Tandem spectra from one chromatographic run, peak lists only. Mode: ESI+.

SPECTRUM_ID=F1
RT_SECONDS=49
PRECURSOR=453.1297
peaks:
85.0316 = 62, 145.0524 = 160, 182.0454 = 79, 184.0527 = 92, 191.0418 = 90
192.0431 = 60, 193.0584 = 88, 200.0435 = 461, 201.0486 = 104, 209.0531 = 166
210.9045 = 57, 265.0957 = 73, 272.0675 = 116, 272.9902 = 58, 274.0896 = 146
279.0374 = 71, 279.0688 = 69, 281.0693 = 999, 282.0822 = 162, 362.0975 = 149
363.1161 = 62, 441.0890 = 122

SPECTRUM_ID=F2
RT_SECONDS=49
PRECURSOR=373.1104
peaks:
69.0300 = 53, 85.0280 = 190, 97.0271 = 78, 127.0360 = 74, 150.0339 = 63
156.0351 = 101, 167.0123 = 72, 171.0356 = 57, 183.0417 = 98, 189.0201 = 65
192.0457 = 889, 193.1041 = 51, 194.0792 = 86, 200.0590 = 72, 201.0521 = 999
203.0442 = 49, 210.0572 = 63, 239.0418 = 109, 281.0547 = 324, 282.0759 = 571

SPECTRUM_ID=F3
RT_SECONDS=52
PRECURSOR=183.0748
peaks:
61.0284 = 52, 69.0333 = 999, 71.0506 = 84, 73.0285 = 55, 81.0320 = 138
83.0486 = 331, 85.0298 = 271, 87.0440 = 149, 91.0552 = 172, 95.0493 = 108
99.0423 = 139, 103.0394 = 46, 119.0499 = 78, 123.0451 = 118, 129.0505 = 52
136.0777 = 130, 150.9946 = 42

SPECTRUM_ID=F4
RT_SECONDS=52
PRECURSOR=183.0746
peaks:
61.0320 = 47, 67.0553 = 44, 69.0329 = 999, 71.0488 = 140, 73.0304 = 122
81.0371 = 77, 83.0481 = 362, 85.0281 = 421, 85.0636 = 46, 87.0444 = 130
91.0562 = 237, 98.9796 = 42, 99.0487 = 66, 111.0397 = 51, 119.0499 = 71
123.0418 = 69, 129.0552 = 48, 136.0757 = 85, 166.0306 = 54

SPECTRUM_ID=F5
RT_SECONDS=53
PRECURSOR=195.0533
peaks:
73.0282 = 30, 77.0378 = 498, 78.0360 = 26, 79.0553 = 112, 81.0312 = 66
81.0697 = 88, 91.0542 = 519, 92.0587 = 38, 93.0692 = 432, 94.0702 = 39
95.0518 = 26, 103.0538 = 324, 105.0655 = 63, 107.0503 = 29, 119.0474 = 31
121.0643 = 999, 122.0688 = 66, 131.0496 = 68, 135.0410 = 25, 149.0598 = 233
159.0439 = 35, 177.0494 = 31

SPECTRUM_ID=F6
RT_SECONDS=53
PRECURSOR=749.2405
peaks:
121.0657 = 16, 145.0467 = 12, 149.0595 = 78, 163.0610 = 28, 167.0706 = 49
177.0563 = 117, 179.0683 = 13, 195.0651 = 999, 196.0691 = 92, 197.0810 = 21
213.0750 = 851, 214.0769 = 92, 215.0878 = 26, 325.1147 = 26, 339.1051 = 34
357.1151 = 40, 358.1191 = 10, 375.1297 = 24

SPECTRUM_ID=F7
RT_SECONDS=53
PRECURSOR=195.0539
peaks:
65.0381 = 23, 77.0380 = 533, 78.0438 = 61, 79.0561 = 56, 80.0583 = 21
81.0329 = 81, 81.0697 = 176, 91.0541 = 484, 92.0568 = 29, 93.0700 = 309
94.0750 = 21, 95.0497 = 64, 103.0539 = 339, 105.0687 = 50, 107.0498 = 31
121.0643 = 999, 122.0674 = 106, 131.0477 = 80, 132.0617 = 27, 149.0604 = 190
150.0617 = 34, 159.0466 = 21

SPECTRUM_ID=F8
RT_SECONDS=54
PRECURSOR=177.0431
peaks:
70.0841 = 68, 77.0384 = 999, 78.0438 = 70, 79.0544 = 284, 81.0344 = 90
91.0537 = 754, 93.0709 = 450, 95.0485 = 131, 103.0534 = 372, 105.0467 = 84
105.0704 = 370, 107.0552 = 58, 114.0592 = 53, 121.0629 = 460, 131.0504 = 273
132.0598 = 69, 133.0680 = 118, 134.0370 = 102, 146.0569 = 64, 149.0615 = 131
159.0474 = 74, 161.0590 = 61

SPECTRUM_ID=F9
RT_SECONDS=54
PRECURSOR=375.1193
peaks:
81.0685 = 117, 93.0668 = 49, 97.0263 = 59, 105.0696 = 72, 121.0648 = 205
131.0453 = 61, 135.0777 = 51, 149.0598 = 999, 150.0610 = 71, 151.0801 = 75
153.0516 = 85, 161.0695 = 62, 167.0684 = 226, 177.0559 = 579, 178.0581 = 86
179.0707 = 264, 195.0628 = 452, 195.1401 = 71, 196.0811 = 59, 197.0802 = 78
213.0768 = 70, 215.0924 = 128

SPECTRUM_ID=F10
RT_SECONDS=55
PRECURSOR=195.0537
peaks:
65.0382 = 27, 77.0383 = 541, 78.0438 = 97, 79.0542 = 144, 81.0330 = 87
81.0699 = 194, 91.0539 = 536, 92.0594 = 33, 93.0703 = 363, 94.0738 = 25
95.0482 = 62, 103.0540 = 325, 105.0434 = 50, 105.0688 = 50, 109.0712 = 24
121.0653 = 999, 122.0670 = 60, 131.0487 = 79, 149.0599 = 241, 159.0441 = 25
161.0534 = 22, 177.0559 = 22

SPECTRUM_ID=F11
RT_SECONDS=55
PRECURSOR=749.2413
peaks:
121.0656 = 10, 149.0604 = 80, 163.0597 = 30, 167.0709 = 56, 177.0545 = 102
178.0579 = 13, 179.0700 = 12, 195.0650 = 999, 196.0684 = 85, 197.0783 = 17
213.0758 = 768, 214.0794 = 82, 215.0859 = 24, 325.1099 = 16, 339.1064 = 20
357.1166 = 35, 375.1362 = 21

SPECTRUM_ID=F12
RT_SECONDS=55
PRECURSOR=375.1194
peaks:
78.0421 = 51, 85.0269 = 83, 91.0556 = 48, 93.0685 = 48, 109.0647 = 70
120.0756 = 47, 121.0648 = 197, 133.0626 = 53, 149.0595 = 999, 150.0658 = 92
151.0714 = 59, 159.0480 = 77, 161.0595 = 51, 167.0682 = 89, 177.0567 = 365
179.0754 = 197, 195.0676 = 420, 196.0755 = 72, 197.0802 = 126, 197.1302 = 50
213.0772 = 78, 215.0945 = 107

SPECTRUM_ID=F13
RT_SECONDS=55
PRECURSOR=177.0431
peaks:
77.0380 = 999, 79.0535 = 239, 81.0752 = 73, 89.0385 = 106, 91.0539 = 976
93.0693 = 774, 94.0754 = 67, 95.0499 = 110, 103.0536 = 400, 105.0683 = 407
118.0415 = 103, 119.0526 = 81, 121.0631 = 396, 125.0248 = 78, 131.0490 = 456
133.0597 = 152, 134.0598 = 64, 134.0912 = 84, 149.0557 = 317, 159.0457 = 99
161.0564 = 132, 162.0383 = 67

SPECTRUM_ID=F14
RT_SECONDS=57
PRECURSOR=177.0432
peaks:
77.0385 = 999, 78.0448 = 104, 79.0546 = 195, 81.0713 = 51, 91.0538 = 920
93.0706 = 447, 95.0484 = 174, 103.0536 = 368, 105.0448 = 96, 105.0695 = 419
107.0475 = 55, 115.0527 = 76, 121.0618 = 313, 131.0470 = 284, 133.0645 = 148
134.0393 = 50, 134.0941 = 52, 146.0345 = 51, 149.0592 = 361, 149.1499 = 54
159.0450 = 119, 161.0593 = 111

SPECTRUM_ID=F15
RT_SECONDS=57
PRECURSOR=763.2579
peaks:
121.0657 = 22, 149.0596 = 103, 150.0677 = 21, 163.0594 = 34, 167.0676 = 54
177.0551 = 100, 181.0870 = 62, 191.0740 = 19, 195.0647 = 575, 196.0702 = 47
209.0809 = 679, 210.0844 = 75, 213.0737 = 443, 214.0795 = 29, 215.0869 = 25
227.0912 = 999, 228.0924 = 124, 229.0950 = 20, 321.0974 = 17, 325.1112 = 39
339.1082 = 18, 357.1137 = 28

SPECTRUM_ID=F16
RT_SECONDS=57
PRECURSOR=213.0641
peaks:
77.0377 = 229, 78.0449 = 50, 79.0547 = 123, 81.0333 = 77, 81.0697 = 317
91.0560 = 209, 93.0687 = 402, 95.0508 = 87, 103.0531 = 197, 105.0669 = 102
107.0495 = 149, 109.0651 = 124, 111.0448 = 64, 112.1031 = 50, 121.0650 = 999
122.0679 = 192, 131.0661 = 86, 133.0645 = 228, 135.0429 = 52, 149.0598 = 372
150.0619 = 84, 153.0545 = 66

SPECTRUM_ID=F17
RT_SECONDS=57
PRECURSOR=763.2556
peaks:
149.0593 = 99, 163.0588 = 44, 167.0684 = 32, 177.0548 = 114, 178.0613 = 18
181.0874 = 41, 191.0690 = 40, 195.0652 = 549, 196.0678 = 46, 197.0804 = 27
209.0814 = 653, 210.0879 = 68, 213.0766 = 427, 214.0802 = 56, 227.0917 = 999
228.0936 = 112, 229.0985 = 19, 325.1172 = 32, 339.1039 = 23, 353.1289 = 16
357.1188 = 28, 375.1609 = 17

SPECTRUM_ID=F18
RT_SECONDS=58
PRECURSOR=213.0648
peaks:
67.0527 = 43, 77.0371 = 206, 79.0550 = 156, 81.0382 = 46, 81.0680 = 221
83.0477 = 58, 91.0543 = 360, 93.0702 = 211, 103.0547 = 189, 105.0690 = 100
107.0479 = 118, 109.0631 = 64, 121.0640 = 999, 122.0661 = 70, 131.0485 = 59
133.0650 = 41, 149.0601 = 342, 150.0768 = 70, 151.0782 = 37

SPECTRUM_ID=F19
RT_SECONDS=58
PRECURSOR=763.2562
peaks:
145.0505 = 17, 149.0591 = 94, 163.0560 = 45, 167.0679 = 38, 177.0535 = 120
181.0863 = 71, 191.0723 = 42, 195.0654 = 509, 196.0668 = 56, 209.0804 = 706
210.0816 = 81, 211.0907 = 18, 213.0752 = 350, 214.0839 = 35, 215.0934 = 15
227.0909 = 999, 228.0936 = 155, 229.1047 = 22, 325.1174 = 17, 339.1068 = 26
357.1252 = 25, 371.1295 = 26

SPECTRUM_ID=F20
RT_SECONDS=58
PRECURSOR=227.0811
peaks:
77.0386 = 114, 79.0540 = 99, 81.0351 = 39, 81.0680 = 82, 91.0534 = 268
93.0705 = 360, 103.0558 = 203, 104.0605 = 36, 105.0451 = 73, 105.0679 = 50
107.0450 = 91, 111.0431 = 44, 119.0518 = 42, 121.0637 = 999, 122.0684 = 94
131.0530 = 112, 132.0745 = 36, 149.0594 = 422, 149.1306 = 36, 159.0417 = 55
163.1218 = 40, 177.1175 = 37

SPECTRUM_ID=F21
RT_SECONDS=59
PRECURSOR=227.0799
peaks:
77.0388 = 212, 78.0427 = 59, 79.0558 = 83, 81.0341 = 49, 81.0694 = 109
91.0541 = 289, 93.0696 = 303, 94.0690 = 42, 98.9760 = 53, 103.0541 = 162
104.0575 = 39, 105.0675 = 87, 107.0506 = 119, 109.0652 = 48, 121.0640 = 999
122.0688 = 83, 130.0527 = 42, 131.0507 = 116, 149.0588 = 370, 150.0597 = 72
159.0469 = 95, 177.0531 = 59

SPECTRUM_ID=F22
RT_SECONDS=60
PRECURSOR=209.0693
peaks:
71.0107 = 35, 77.0377 = 330, 79.0513 = 124, 81.0690 = 191, 91.0537 = 231
93.0704 = 316, 94.0633 = 38, 95.0466 = 38, 103.0526 = 272, 105.0455 = 102
105.0688 = 42, 107.0531 = 84, 109.0643 = 47, 121.0644 = 999, 122.0702 = 89
131.0487 = 139, 132.0480 = 44, 133.0741 = 39, 148.0466 = 42, 149.0614 = 283
164.1409 = 37

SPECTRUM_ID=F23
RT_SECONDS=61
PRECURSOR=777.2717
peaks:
149.0576 = 72, 163.0595 = 33, 177.0587 = 63, 181.0872 = 51, 191.0762 = 35
208.9887 = 22, 209.0809 = 670, 210.0826 = 93, 211.0862 = 45, 227.0926 = 999
228.0936 = 114, 325.1213 = 26, 353.1208 = 45

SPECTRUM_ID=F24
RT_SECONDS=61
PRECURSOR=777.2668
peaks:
103.0543 = 21, 149.0675 = 27, 163.0588 = 33, 177.0603 = 52, 178.0581 = 29
181.0888 = 47, 191.0681 = 76, 209.0799 = 799, 210.0895 = 53, 227.0931 = 999
228.0955 = 151, 229.1013 = 52, 230.0987 = 23, 325.1098 = 31, 389.1409 = 27
454.1312 = 22, 633.2211 = 21

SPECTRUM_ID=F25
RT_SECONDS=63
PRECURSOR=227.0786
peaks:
71.0235 = 36, 77.0379 = 160, 79.0546 = 129, 81.0328 = 115, 81.0711 = 58
91.0553 = 431, 92.0575 = 89, 93.0703 = 467, 95.0497 = 36, 98.9769 = 60
99.0089 = 51, 103.0558 = 209, 105.0695 = 96, 107.0499 = 82, 121.0645 = 999
122.0662 = 119, 122.0933 = 43, 131.0509 = 104, 149.0595 = 516, 150.0621 = 54
159.0450 = 89, 177.0518 = 53

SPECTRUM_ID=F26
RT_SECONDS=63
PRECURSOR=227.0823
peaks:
67.0551 = 42, 77.0381 = 187, 79.0581 = 119, 81.0316 = 55, 81.0698 = 110
91.0547 = 231, 93.0691 = 423, 94.0765 = 59, 98.9757 = 131, 103.0536 = 421
105.0670 = 113, 107.0527 = 72, 109.0607 = 48, 111.0425 = 45, 119.0445 = 48
121.0641 = 999, 122.0744 = 76, 131.0520 = 147, 149.0595 = 530, 150.0621 = 75
159.0465 = 67, 178.0894 = 49

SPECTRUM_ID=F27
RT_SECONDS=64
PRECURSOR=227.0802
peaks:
68.9961 = 52, 77.0381 = 180, 79.0524 = 162, 81.0318 = 119, 81.0720 = 79
91.0527 = 290, 92.0594 = 63, 93.0706 = 501, 94.0748 = 113, 98.9795 = 55
103.0546 = 187, 105.0760 = 95, 121.0656 = 999, 122.0638 = 83, 131.0504 = 172
133.0604 = 135, 135.0823 = 62, 149.0595 = 531, 150.0675 = 61, 159.0003 = 64
159.0475 = 77, 177.0593 = 54

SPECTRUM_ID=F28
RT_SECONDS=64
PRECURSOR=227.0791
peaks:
71.0085 = 37, 77.0384 = 220, 79.0523 = 126, 81.0702 = 95, 91.0550 = 243
93.0709 = 283, 103.0560 = 178, 105.0751 = 74, 107.0467 = 50, 108.0544 = 41
109.0650 = 52, 110.9725 = 35, 119.0511 = 42, 121.0658 = 999, 122.0684 = 162
131.0451 = 81, 133.0584 = 40, 135.0837 = 36, 147.0491 = 35, 149.0591 = 448
159.0484 = 95, 177.0938 = 41

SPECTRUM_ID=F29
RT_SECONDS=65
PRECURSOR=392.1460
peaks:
85.0247 = 54, 93.0705 = 48, 97.0328 = 42, 121.0635 = 196, 149.0589 = 999
150.0618 = 71, 153.8310 = 52, 159.0428 = 69, 167.0695 = 115, 177.0542 = 714
178.0575 = 98, 179.0800 = 54, 195.0616 = 685, 196.0704 = 46, 197.0705 = 45
213.0767 = 81, 240.0585 = 44, 311.0322 = 41

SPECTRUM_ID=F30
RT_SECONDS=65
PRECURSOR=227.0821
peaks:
71.0126 = 40, 77.0371 = 141, 79.0548 = 108, 81.0352 = 105, 81.0689 = 63
91.0533 = 196, 93.0690 = 253, 93.1079 = 44, 94.0707 = 58, 98.9733 = 80
103.0556 = 138, 105.0692 = 45, 107.0471 = 50, 119.0516 = 77, 120.0534 = 62
121.0646 = 999, 122.0667 = 125, 131.0510 = 104, 149.0587 = 380, 150.0603 = 49
159.0419 = 72, 167.0761 = 52

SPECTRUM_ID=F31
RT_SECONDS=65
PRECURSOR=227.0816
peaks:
77.0397 = 192, 79.0565 = 71, 81.0308 = 75, 81.0683 = 144, 91.0535 = 239
93.0699 = 343, 95.0587 = 85, 98.9799 = 59, 103.0565 = 121, 105.0691 = 89
107.0577 = 85, 109.0667 = 63, 119.0433 = 87, 121.0650 = 999, 122.0672 = 185
131.0520 = 62, 149.0623 = 437, 150.0639 = 49, 157.1171 = 47, 159.0453 = 39
163.0738 = 48, 177.0533 = 48

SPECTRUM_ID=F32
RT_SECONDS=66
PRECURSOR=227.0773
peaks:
77.0386 = 137, 77.0608 = 56, 79.0538 = 63, 81.0308 = 60, 81.0696 = 178
91.0538 = 203, 92.0511 = 78, 93.0699 = 484, 95.0444 = 48, 98.9763 = 124
99.0071 = 47, 103.0551 = 175, 105.0690 = 50, 107.0481 = 83, 119.0507 = 68
121.0646 = 999, 122.0663 = 78, 131.0520 = 53, 149.0573 = 560, 150.0661 = 60
159.0424 = 155, 177.0512 = 62

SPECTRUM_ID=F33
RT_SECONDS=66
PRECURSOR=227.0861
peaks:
77.0385 = 103, 79.0535 = 53, 81.0359 = 87, 81.0670 = 86, 91.0549 = 221
92.0597 = 33, 93.0694 = 215, 94.0734 = 91, 98.9707 = 34, 103.0543 = 154
105.0678 = 55, 107.0518 = 50, 109.0612 = 54, 119.0476 = 56, 121.0648 = 999
131.0480 = 110, 132.0572 = 41, 147.0460 = 32, 149.0592 = 490, 150.0584 = 41
159.0430 = 134, 191.0724 = 57

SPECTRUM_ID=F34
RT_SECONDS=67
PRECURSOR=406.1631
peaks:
79.0545 = 64, 91.0491 = 57, 103.0519 = 53, 105.0682 = 92, 121.0648 = 178
131.0486 = 76, 135.0857 = 48, 149.0592 = 890, 150.0641 = 179, 158.9937 = 61
159.0470 = 109, 163.0774 = 92, 177.0538 = 782, 178.0543 = 180, 179.0663 = 71
181.0846 = 157, 191.0716 = 166, 195.0724 = 51, 209.0833 = 999, 210.0851 = 134
215.0618 = 54, 227.0988 = 181

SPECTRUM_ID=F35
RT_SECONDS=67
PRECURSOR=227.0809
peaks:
77.0382 = 200, 79.0545 = 131, 81.0685 = 213, 91.0538 = 191, 92.0589 = 43
93.0716 = 326, 98.9752 = 100, 103.0525 = 308, 105.0649 = 83, 109.0639 = 50
120.0575 = 58, 121.0657 = 999, 122.0699 = 88, 131.0501 = 176, 147.0465 = 40
149.0589 = 428, 150.0627 = 104, 159.0416 = 129, 177.0559 = 85, 195.0874 = 48

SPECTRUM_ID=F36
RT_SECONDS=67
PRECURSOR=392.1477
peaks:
85.0281 = 73, 91.0564 = 51, 105.0685 = 47, 109.0658 = 36, 121.0664 = 94
133.0711 = 36, 145.0496 = 78, 149.0591 = 999, 150.0660 = 60, 159.0531 = 52
167.0702 = 153, 177.0550 = 586, 178.0578 = 64, 179.0664 = 88, 180.0761 = 37
195.0647 = 809, 196.0648 = 108, 213.0793 = 66, 329.7848 = 38

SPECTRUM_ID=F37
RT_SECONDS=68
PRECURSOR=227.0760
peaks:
77.0378 = 179, 79.0526 = 77, 81.0316 = 50, 81.0685 = 122, 91.0548 = 287
93.0697 = 384, 98.9725 = 65, 99.0116 = 45, 103.0538 = 242, 104.0535 = 58
105.0669 = 65, 107.0466 = 56, 109.0648 = 65, 119.0520 = 87, 121.0654 = 999
122.0720 = 59, 131.0480 = 152, 149.0599 = 418, 150.0636 = 58, 151.0776 = 40
159.0450 = 74, 180.1047 = 40

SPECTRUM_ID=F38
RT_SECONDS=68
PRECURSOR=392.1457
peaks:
81.0687 = 49, 85.0284 = 75, 87.0488 = 44, 105.0716 = 112, 121.0647 = 262
125.0091 = 56, 149.0600 = 999, 150.0593 = 182, 159.0409 = 46, 167.0747 = 251
168.0781 = 59, 177.0520 = 797, 178.0562 = 122, 179.0677 = 147, 179.1861 = 48
195.0635 = 823, 196.0655 = 123, 197.0766 = 51, 213.0822 = 103, 350.1934 = 64

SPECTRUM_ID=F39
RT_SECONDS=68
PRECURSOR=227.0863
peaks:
77.0387 = 138, 79.0543 = 90, 81.0348 = 143, 81.0739 = 65, 91.0546 = 312
93.0697 = 296, 98.9720 = 117, 103.0530 = 127, 104.0630 = 36, 105.0677 = 62
107.0487 = 58, 109.0694 = 39, 111.0450 = 45, 119.0479 = 58, 121.0645 = 999
122.0708 = 80, 131.0481 = 186, 133.0630 = 43, 147.0670 = 37, 149.0589 = 615
150.0626 = 43, 177.0564 = 101

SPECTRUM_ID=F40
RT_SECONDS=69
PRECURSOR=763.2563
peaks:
149.0616 = 73, 163.0617 = 57, 167.0740 = 29, 173.0712 = 21, 177.0527 = 121
178.0543 = 27, 181.0885 = 59, 191.0739 = 41, 195.0660 = 480, 196.0683 = 53
197.0765 = 21, 209.0798 = 658, 210.0810 = 70, 211.0961 = 32, 213.0768 = 488
214.0826 = 29, 227.0910 = 999, 228.0938 = 126, 317.1821 = 21, 325.1060 = 36
357.1309 = 29, 359.1723 = 20

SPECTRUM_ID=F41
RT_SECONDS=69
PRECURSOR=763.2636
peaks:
137.0616 = 14, 149.0603 = 82, 163.0601 = 39, 167.0711 = 27, 177.0521 = 142
181.0856 = 34, 191.0670 = 31, 195.0653 = 550, 196.0673 = 67, 209.0823 = 652
210.0845 = 98, 211.0923 = 23, 213.0754 = 416, 214.0761 = 77, 227.0910 = 999
228.0936 = 102, 229.1013 = 20, 229.1367 = 16, 325.1082 = 32, 339.1075 = 30
357.1145 = 39, 375.1221 = 41

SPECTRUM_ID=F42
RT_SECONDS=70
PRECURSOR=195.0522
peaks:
77.0382 = 389, 78.0427 = 92, 79.0543 = 180, 81.0331 = 33, 81.0695 = 105
91.0542 = 299, 92.0582 = 46, 93.0698 = 411, 94.0748 = 53, 95.0469 = 76
103.0544 = 229, 105.0440 = 47, 105.0710 = 88, 107.0498 = 54, 121.0642 = 999
122.0659 = 74, 131.0515 = 33, 133.0624 = 59, 149.0596 = 189

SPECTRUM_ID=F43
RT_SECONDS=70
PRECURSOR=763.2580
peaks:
121.0646 = 25, 149.0594 = 68, 163.0588 = 30, 167.0725 = 32, 177.0544 = 107
178.0538 = 24, 179.0650 = 17, 181.0883 = 47, 191.0686 = 53, 195.0658 = 426
195.1324 = 18, 196.0704 = 70, 209.0802 = 651, 210.0825 = 71, 213.0748 = 385
214.0789 = 46, 227.0912 = 999, 228.0945 = 161, 325.1226 = 37, 339.1046 = 17
357.1166 = 29, 389.1343 = 26

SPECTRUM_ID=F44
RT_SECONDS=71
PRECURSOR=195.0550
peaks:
77.0382 = 501, 78.0441 = 78, 79.0529 = 161, 81.0334 = 44, 81.0733 = 197
91.0556 = 612, 92.0618 = 72, 93.0694 = 372, 94.0734 = 32, 95.0485 = 120
103.0549 = 284, 104.0599 = 46, 105.0409 = 78, 105.0693 = 61, 107.0566 = 56
109.0608 = 32, 121.0320 = 33, 121.0652 = 999, 122.0679 = 102, 131.0585 = 47
149.0612 = 378, 177.0563 = 32

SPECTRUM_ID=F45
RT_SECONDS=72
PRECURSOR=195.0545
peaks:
77.0385 = 390, 78.0413 = 25, 79.0523 = 94, 81.0296 = 69, 81.0721 = 69
91.0547 = 422, 92.0583 = 34, 93.0699 = 394, 94.0755 = 20, 95.0500 = 37
95.0870 = 21, 103.0543 = 200, 104.0692 = 28, 105.0480 = 23, 105.0710 = 33
107.0525 = 43, 121.0645 = 999, 122.0648 = 59, 131.0546 = 37, 149.0591 = 204
159.0458 = 33, 177.0468 = 23

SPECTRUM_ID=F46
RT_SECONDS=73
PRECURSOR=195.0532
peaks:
77.0387 = 360, 78.0471 = 33, 79.0549 = 140, 81.0329 = 72, 81.0702 = 123
91.0554 = 438, 92.0571 = 24, 93.0705 = 307, 95.0868 = 26, 103.0544 = 225
104.0575 = 39, 105.0439 = 26, 105.0668 = 91, 107.0450 = 34, 109.0642 = 28
119.0530 = 27, 121.0648 = 999, 122.0668 = 121, 131.0498 = 53, 133.0605 = 34
149.0592 = 205, 177.0585 = 51

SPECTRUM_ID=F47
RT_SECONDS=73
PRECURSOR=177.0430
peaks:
77.0381 = 999, 78.0416 = 86, 79.0555 = 136, 81.0320 = 67, 91.0533 = 554
93.0693 = 583, 94.0735 = 79, 95.0480 = 127, 103.0545 = 490, 105.0682 = 337
107.0624 = 68, 121.0652 = 348, 131.0499 = 155, 132.0549 = 55, 134.0368 = 108
149.0604 = 199, 159.0398 = 113

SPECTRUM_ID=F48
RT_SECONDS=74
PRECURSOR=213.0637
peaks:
77.0404 = 149, 79.0550 = 90, 81.0331 = 59, 81.0715 = 80, 91.0549 = 295
92.0521 = 56, 93.0688 = 261, 94.0710 = 51, 103.0540 = 130, 105.0714 = 62
111.0445 = 63, 121.0641 = 999, 122.0716 = 71, 131.0506 = 57, 149.0615 = 271
150.0683 = 94

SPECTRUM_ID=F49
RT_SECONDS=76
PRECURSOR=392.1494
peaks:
61.0273 = 23, 79.0528 = 38, 81.0660 = 22, 85.0281 = 61, 93.0700 = 31
105.0662 = 23, 121.0671 = 146, 127.0373 = 26, 131.0419 = 24, 133.0647 = 24
145.0502 = 28, 149.0594 = 999, 150.0613 = 157, 159.0418 = 45, 167.0689 = 190
177.0564 = 570, 178.0593 = 52, 179.0692 = 26, 195.0651 = 672, 196.0713 = 65
197.0751 = 28, 213.0719 = 68

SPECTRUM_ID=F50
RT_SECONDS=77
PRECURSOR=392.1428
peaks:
79.0534 = 34, 81.0703 = 21, 85.0312 = 28, 93.0740 = 44, 121.0652 = 201
127.0423 = 30, 131.0468 = 19, 145.0504 = 36, 149.0590 = 999, 150.0646 = 106
159.0437 = 111, 167.0700 = 155, 168.0752 = 18, 177.0534 = 653, 178.0623 = 58
179.0692 = 30, 195.0660 = 748, 196.0666 = 69, 197.0719 = 27, 209.0697 = 18
213.0753 = 75

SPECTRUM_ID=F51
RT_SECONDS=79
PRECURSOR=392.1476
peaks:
69.0327 = 19, 81.0673 = 21, 85.0280 = 59, 99.0068 = 27, 121.0642 = 159
127.0341 = 37, 139.0783 = 35, 145.0470 = 38, 149.0598 = 999, 150.0627 = 85
150.1182 = 24, 159.0405 = 113, 167.0699 = 215, 177.0552 = 745, 178.0634 = 57
179.0711 = 24, 195.0657 = 744, 196.0677 = 62, 197.0882 = 20, 213.0718 = 56
215.0840 = 32, 293.0274 = 23

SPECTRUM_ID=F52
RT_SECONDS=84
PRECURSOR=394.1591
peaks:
79.0602 = 45, 81.0683 = 55, 85.0278 = 138, 127.0375 = 64, 135.0823 = 72
145.0528 = 56, 149.0601 = 210, 150.0668 = 78, 151.0775 = 73, 153.0536 = 52
161.0599 = 190, 167.0704 = 46, 177.0570 = 156, 178.0576 = 78, 179.0705 = 999
180.0752 = 85, 195.0662 = 192, 196.0689 = 84, 197.0845 = 357, 215.0940 = 260
215.1585 = 71, 216.1088 = 66

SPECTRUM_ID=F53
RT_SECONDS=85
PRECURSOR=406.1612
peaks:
85.0285 = 137, 105.0701 = 53, 119.0477 = 47, 121.0641 = 162, 145.0466 = 48
149.0601 = 999, 150.0629 = 130, 159.0396 = 171, 160.0453 = 58, 177.0549 = 842
178.0869 = 46, 179.0709 = 191, 181.0850 = 178, 191.0710 = 282, 193.0446 = 54
195.0619 = 43, 209.0804 = 688, 210.0823 = 189, 211.0983 = 111, 227.0941 = 383
229.1079 = 69

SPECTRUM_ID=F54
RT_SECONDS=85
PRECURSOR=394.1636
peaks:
85.0293 = 85, 121.0722 = 52, 127.0560 = 52, 135.0755 = 72, 137.0557 = 57
145.0486 = 44, 149.0602 = 343, 150.0580 = 42, 151.0752 = 125, 153.0852 = 43
161.0600 = 43, 167.0818 = 101, 169.0880 = 46, 177.0568 = 183, 178.0557 = 51
179.0702 = 999, 180.0755 = 173, 195.0658 = 153, 196.0711 = 56, 197.0796 = 251
198.0908 = 44, 215.0889 = 298

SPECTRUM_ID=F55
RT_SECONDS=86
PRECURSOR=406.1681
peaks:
79.0533 = 68, 85.0297 = 65, 107.0492 = 51, 121.0642 = 58, 149.0596 = 999
150.0641 = 122, 151.0623 = 38, 153.0885 = 60, 159.0453 = 65, 161.0817 = 39
177.0564 = 766, 178.0556 = 118, 179.0671 = 114, 181.0849 = 194, 182.0884 = 40
191.0703 = 285, 209.0806 = 892, 210.0877 = 73, 211.0983 = 40, 227.0949 = 166
229.1101 = 70, 284.9819 = 40

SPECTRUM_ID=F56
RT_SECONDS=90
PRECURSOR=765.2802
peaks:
137.9971 = 33, 145.0584 = 49, 149.0590 = 107, 159.0439 = 49, 177.0649 = 73
179.0712 = 101, 181.0824 = 65, 191.0671 = 41, 195.0634 = 87, 196.0674 = 38
197.0774 = 300, 209.0795 = 696, 210.0866 = 116, 213.0744 = 64, 215.0928 = 127
227.0916 = 999, 228.0922 = 344, 229.1126 = 48, 325.1382 = 35, 371.2011 = 44
390.1498 = 32, 529.0532 = 34

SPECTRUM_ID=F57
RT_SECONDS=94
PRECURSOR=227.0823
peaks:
69.0004 = 66, 77.0406 = 149, 79.0544 = 54, 81.0319 = 74, 81.0727 = 99
91.0552 = 265, 93.0683 = 349, 95.0474 = 97, 103.0576 = 86, 105.0714 = 54
105.1032 = 81, 121.0643 = 999, 122.0721 = 91, 131.0501 = 159, 133.0663 = 75
133.0907 = 62, 134.0322 = 62, 147.0577 = 57, 149.0595 = 425, 150.0611 = 54
151.0943 = 55

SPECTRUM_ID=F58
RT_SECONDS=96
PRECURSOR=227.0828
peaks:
71.0070 = 40, 77.0384 = 172, 79.0515 = 147, 81.0684 = 166, 91.0518 = 272
92.0584 = 42, 93.0683 = 236, 98.9781 = 66, 103.0558 = 183, 105.0711 = 110
107.0579 = 57, 109.0337 = 46, 119.0485 = 39, 121.0652 = 999, 122.0660 = 65
131.0469 = 95, 133.0688 = 56, 143.9223 = 46, 149.0601 = 465, 153.0665 = 43
177.0507 = 82, 191.0619 = 41

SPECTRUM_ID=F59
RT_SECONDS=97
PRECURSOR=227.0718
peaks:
77.0388 = 200, 78.0433 = 72, 79.0477 = 75, 81.0309 = 76, 81.0684 = 212
91.0526 = 165, 93.0694 = 314, 95.0438 = 50, 96.0616 = 46, 103.0558 = 218
109.0677 = 131, 111.0453 = 77, 115.0639 = 80, 119.0485 = 54, 121.0644 = 999
122.0695 = 82, 131.0495 = 116, 133.0658 = 62, 135.0082 = 47, 149.0577 = 446
159.0441 = 83

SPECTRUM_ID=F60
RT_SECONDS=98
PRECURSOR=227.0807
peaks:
77.0381 = 205, 79.0550 = 158, 81.0319 = 78, 81.0710 = 131, 91.0532 = 223
93.0704 = 384, 103.0538 = 133, 105.0732 = 97, 107.0461 = 76, 111.0465 = 66
119.0452 = 48, 121.0649 = 999, 122.0709 = 93, 135.0841 = 54, 149.0596 = 411
153.0826 = 51, 159.0479 = 78, 177.0536 = 126

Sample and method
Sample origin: Eremophila abietina
Instrument: micrOTOF-Q II
Sample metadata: material: leaf extract; phylogenetic clade: h11; setting: eremean
Project: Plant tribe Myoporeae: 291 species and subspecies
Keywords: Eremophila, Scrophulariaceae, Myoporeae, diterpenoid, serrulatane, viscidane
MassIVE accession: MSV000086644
